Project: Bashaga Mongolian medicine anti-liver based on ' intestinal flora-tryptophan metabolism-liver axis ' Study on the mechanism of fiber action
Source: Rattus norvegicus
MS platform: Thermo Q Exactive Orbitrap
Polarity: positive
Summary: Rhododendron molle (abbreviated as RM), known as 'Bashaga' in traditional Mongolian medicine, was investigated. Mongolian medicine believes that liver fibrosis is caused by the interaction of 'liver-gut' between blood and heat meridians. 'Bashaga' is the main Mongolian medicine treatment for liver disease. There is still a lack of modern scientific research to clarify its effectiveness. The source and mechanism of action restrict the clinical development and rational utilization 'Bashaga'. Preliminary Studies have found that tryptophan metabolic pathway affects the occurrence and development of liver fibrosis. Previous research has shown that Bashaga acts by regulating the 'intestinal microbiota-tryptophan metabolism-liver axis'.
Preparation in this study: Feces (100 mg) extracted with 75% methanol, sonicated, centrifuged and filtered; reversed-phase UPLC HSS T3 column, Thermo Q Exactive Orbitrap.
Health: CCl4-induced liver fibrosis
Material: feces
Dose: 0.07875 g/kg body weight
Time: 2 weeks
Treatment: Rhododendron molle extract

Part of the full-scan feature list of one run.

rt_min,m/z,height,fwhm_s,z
4.83,425.3418,8.2e5,13,-
4.83,315.2531,8.1e5,15,-
4.83,333.2635,6.1e5,15,-
4.83,311.2367,5.9e5,13,-
4.83,303.1704,5.5e5,9,-
4.83,464.3207,5.3e5,11,-
4.83,530.3899,4.6e5,13,-
4.83,136.0216,4.3e5,13,-
4.83,341.2475,4.2e5,13,-
4.83,446.3097,4.0e5,11,-
4.83,231.1745,3.6e5,41,-
4.83,538.3531,3.6e5,15,-
4.83,359.2580,3.0e5,9,-
4.83,162.9845,3.0e5,129,-
4.83,158.9614,2.7e5,50,-
4.83,317.2475,2.7e5,13,-
4.87,480.3146,1.4e6,13,1
4.87,455.3517,8.5e5,15,-
4.87,323.1830,6.9e5,9,-
4.87,110.5221,6.6e5,52,-
4.87,345.2752,6.6e5,9,-
4.87,447.2565,6.1e5,9,-
4.87,425.2747,5.5e5,9,-
4.87,415.2842,3.4e5,48,-
4.87,213.1485,2.4e5,9,-
4.87,307.2631,2.3e5,20,-
4.87,397.2738,2.2e5,35,-
4.87,447.3467,2.1e5,26,-
4.87,155.9907,1.8e5,46,-
4.91,265.1510,1.3e6,13,-
4.91,361.2848,1.3e6,15,1
4.91,534.2738,7.9e5,13,-
4.91,473.3620,6.0e5,17,-
4.91,272.2583,5.4e5,13,-
4.91,288.2533,5.0e5,9,-
4.91,394.2260,4.0e5,11,-
4.91,556.3635,3.8e5,13,-
4.91,442.3532,3.8e5,9,-
4.91,171.9848,3.4e5,102,-
4.91,417.2998,2.8e5,17,-
